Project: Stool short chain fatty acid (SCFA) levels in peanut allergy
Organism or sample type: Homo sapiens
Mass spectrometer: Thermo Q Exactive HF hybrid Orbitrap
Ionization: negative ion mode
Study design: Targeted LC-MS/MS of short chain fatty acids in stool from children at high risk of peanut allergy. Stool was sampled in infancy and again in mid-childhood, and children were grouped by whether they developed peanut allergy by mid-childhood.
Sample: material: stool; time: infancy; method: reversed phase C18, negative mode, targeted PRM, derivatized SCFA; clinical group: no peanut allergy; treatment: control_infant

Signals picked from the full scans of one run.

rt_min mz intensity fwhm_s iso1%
8.35 226.0058 3.1e4 4 -
8.35 343.0432 2.8e4 5 -
8.35 294.9535 2.8e4 7 -
8.35 212.1309 2.1e4 5 -
8.35 195.9766 3.9e4 11 -
8.35 275.1264 3.7e4 6 -
8.35 182.1007 3.5e4 4 -
8.35 210.1198 2.5e4 3 -
8.35 237.9301 2.1e4 4 -
8.36 224.0678 5.1e4 4 -
8.36 161.0114 5.0e4 6 -
8.36 272.0792 4.4e4 3 -
8.36 214.1097 4.2e4 4 -
8.36 251.1151 4.1e4 6 -
8.36 246.0631 3.9e4 5 -
8.36 161.0542 3.8e4 4 -
8.36 299.0900 3.7e4 3 -
8.36 306.1111 3.6e4 10 -
8.36 311.1266 3.5e4 9 -
8.36 197.0756 3.0e4 5 -
8.36 337.1172 3.0e4 5 -
8.36 281.0795 2.9e4 3 -
8.36 346.1271 2.9e4 3 -
8.36 159.0555 2.7e4 4 -
8.36 323.0138 2.7e4 4 -
8.36 197.0828 5.1e4 5 -
8.36 208.0624 4.5e4 4 -
8.36 150.0299 4.3e4 3 -
8.36 163.0697 4.3e4 3 -
8.36 310.1426 4.0e4 8 -
8.36 295.0950 3.7e4 9 -
8.36 213.0627 3.5e4 5 -
8.36 362.8758 3.3e4 22 -
8.36 307.1061 3.2e4 3 -
8.36 153.0490 2.8e4 5 -
8.36 310.1240 2.6e4 7 -
8.36 176.9596 2.4e4 4 -
8.36 212.9790 2.3e4 5 -
8.37 182.9209 3.2e4 4 -
8.38 305.1006 4.9e4 7 -
8.38 180.0520 4.5e4 4 -
8.38 264.0741 4.4e4 8 -
8.38 237.0629 4.3e4 5 -
8.38 304.1166 4.0e4 12 -
8.38 294.1212 3.8e4 4 -
8.39 209.8334 5.0e4 4 -
8.39 215.8683 4.6e4 4 -
8.39 199.8046 3.6e4 5 -
8.39 217.8655 3.5e4 3 -
8.39 152.9246 2.8e4 15 -
8.39 291.0074 2.6e4 4 -
8.39 240.9108 2.4e4 5 -
8.39 162.8382 2.3e4 3 -
8.40 195.8104 4.9e4 12 -
8.40 222.1484 3.8e4 3 -
8.40 371.9013 3.4e4 12 -
8.40 163.9074 2.7e4 3 -
8.40 232.9348 2.3e4 3 -
8.40 213.1039 2.2e4 3 -
8.40 186.9289 2.1e4 5 -
8.40 255.8223 2.1e4 3 -
8.41 163.0255 2.7e4 4 -
8.41 304.9140 2.2e4 12 -
8.41 322.1602 4.3e4 6 -
8.42 307.1064 3.0e4 7 -
8.42 311.1378 2.6e4 6 -
8.42 174.0499 2.4e4 2 -
8.42 154.0402 2.4e4 1 -
8.42 215.0763 2.2e4 7 -
8.42 174.0300 3.0e4 2 -
8.42 187.0386 2.1e4 2 -
8.42 202.0815 2.0e4 7 -
8.42 294.8704 1.9e4 3 -
8.43 260.0903 2.2e4 3 -
8.43 294.9535 2.1e4 7 -
8.43 284.1155 2.9e4 2 -
8.43 333.1222 2.4e4 3 -
8.43 180.9575 2.4e4 5 -
8.44 309.1109 3.1e4 8 -
8.44 153.0490 1.9e4 1 -
8.45 174.0302 4.3e4 5 -
8.45 194.0760 3.8e4 15 -
8.45 249.1106 3.5e4 8 -
8.45 165.0298 3.3e4 2 -
8.45 241.0732 3.3e4 4 -
8.45 232.1203 3.2e4 8 -
8.45 245.0682 3.1e4 4 -
8.45 254.0686 3.1e4 3 -
8.45 156.0308 3.1e4 3 -
8.45 180.0602 3.1e4 11 -
8.45 336.1218 3.0e4 9 -
8.45 246.0633 3.0e4 4 -
8.45 236.0941 3.0e4 4 -
8.45 272.1268 2.8e4 7 -
8.45 322.1063 2.8e4 3 -
8.45 255.1102 2.5e4 7 -
8.45 228.0523 2.5e4 5 -
8.45 280.1319 2.5e4 2 -
8.45 175.0507 2.5e4 3 -
8.45 265.1058 2.4e4 3 -
8.45 293.1160 2.2e4 3 -
8.45 346.1273 2.1e4 3 -
8.45 228.1603 2.9e4 6 -
8.45 174.8865 1.8e4 2 -
8.45 208.9342 1.8e4 2 -
8.47 187.0732 5.0e4 3 -
8.47 212.9827 2.0e4 4 -
8.47 284.1155 2.2e4 5 -
8.47 188.9326 2.2e4 8 -
8.48 311.1266 3.3e4 5 -
8.48 322.1061 3.1e4 4 -
8.48 307.1416 3.0e4 5 -
8.48 199.0986 2.8e4 5 -
8.48 325.0946 2.7e4 5 -
8.48 320.1268 2.7e4 4 -
8.48 317.1006 2.5e4 5 -
8.48 341.1483 2.5e4 2 -
8.48 268.1055 2.4e4 3 -
8.48 213.0628 2.4e4 3 -
8.48 336.1329 2.3e4 3 -
8.48 251.0687 2.2e4 2 -
8.48 259.0840 2.2e4 5 -
8.48 197.0757 2.0e4 3 -
8.48 348.1330 2.0e4 2 -
8.48 282.0999 1.9e4 3 -
8.48 233.0872 2.2e4 5 -
8.48 217.0497 1.7e4 3 -
8.49 248.0678 3.2e4 5 -
8.50 163.0253 2.0e4 1 -
8.50 182.0929 1.6e4 3 -
8.50 155.9906 2.3e4 8 -
8.50 207.9340 2.1e4 3 -
8.50 339.1134 1.8e4 3 -
8.51 186.9289 2.1e4 4 -
8.51 156.0308 1.9e4 2 -
8.51 257.8193 1.9e4 5 -
8.51 232.9349 1.8e4 4 -
8.51 213.1038 1.7e4 4 -
8.51 216.9369 1.7e4 5 -
8.51 323.0137 1.6e4 3 -
8.52 208.9338 2.0e4 2 -
8.52 237.9302 1.9e4 2 -
8.52 180.0884 1.8e4 3 -
8.52 378.9189 1.8e4 2 -
8.52 199.0836 1.7e4 4 -
8.52 246.8864 1.6e4 4 -
8.52 226.9178 2.9e4 27 -
8.52 353.8962 1.6e4 5 -
8.53 264.0740 3.0e4 2 -
8.53 260.0903 2.9e4 3 -
8.53 331.1163 2.8e4 4 -
8.53 290.0898 2.8e4 8 -
8.53 311.1266 2.5e4 2 -
8.53 165.0298 2.5e4 4 -
8.53 210.0517 2.5e4 5 -
8.53 310.1425 2.2e4 2 -
8.53 265.1058 2.1e4 4 -
8.53 200.0825 2.0e4 3 -
8.53 167.0203 2.0e4 5 -
8.53 227.0573 1.9e4 3 -
8.53 216.0776 1.9e4 2 -
8.53 288.9368 1.9e4 5 -
8.53 238.1097 1.9e4 2 -
8.53 254.0686 1.9e4 2 -
8.54 317.2011 3.3e4 3 -
8.54 458.1436 1.7e4 3 -
8.54 162.8383 1.8e4 4 -
8.55 315.1916 2.6e4 3 -
8.55 185.0576 1.7e4 3 -
8.55 196.8847 1.5e4 1 -
8.55 205.0920 1.5e4 1 -
8.55 352.8540 1.4e4 1 -
8.55 208.9342 2.1e4 3 -
8.55 294.9535 1.8e4 1 -
8.56 260.9165 4.0e4 40 -
8.56 207.9340 2.4e4 2 -
8.56 221.9026 2.1e4 7 -
8.56 179.9356 1.9e4 7 -
8.56 352.1747 1.5e4 1 -
8.57 322.1602 3.5e4 6 -
8.57 206.9723 3.0e4 33 -
8.57 236.9264 2.1e4 8 -
8.57 305.1271 2.6e4 4 -
8.58 163.0255 3.0e4 3 -
8.58 198.0415 2.6e4 3 -
8.58 293.1007 2.4e4 7 -
8.58 197.0756 2.2e4 4 -
8.58 281.0794 1.9e4 2 -
8.58 213.0628 2.1e4 3 -
8.59 186.0436 2.8e4 21 -
8.59 212.9827 2.7e4 2 -
8.59 202.0807 2.7e4 1 -
8.59 265.1209 2.7e4 2 -
8.59 264.0741 2.5e4 3 -
8.59 293.1271 2.5e4 2 -
8.59 213.0550 2.4e4 3 -
8.60 453.0937 4.5e4 4 -
8.60 371.9012 2.1e4 2 -
8.62 227.0573 3.2e4 8 -
8.62 246.0633 3.0e4 16 -
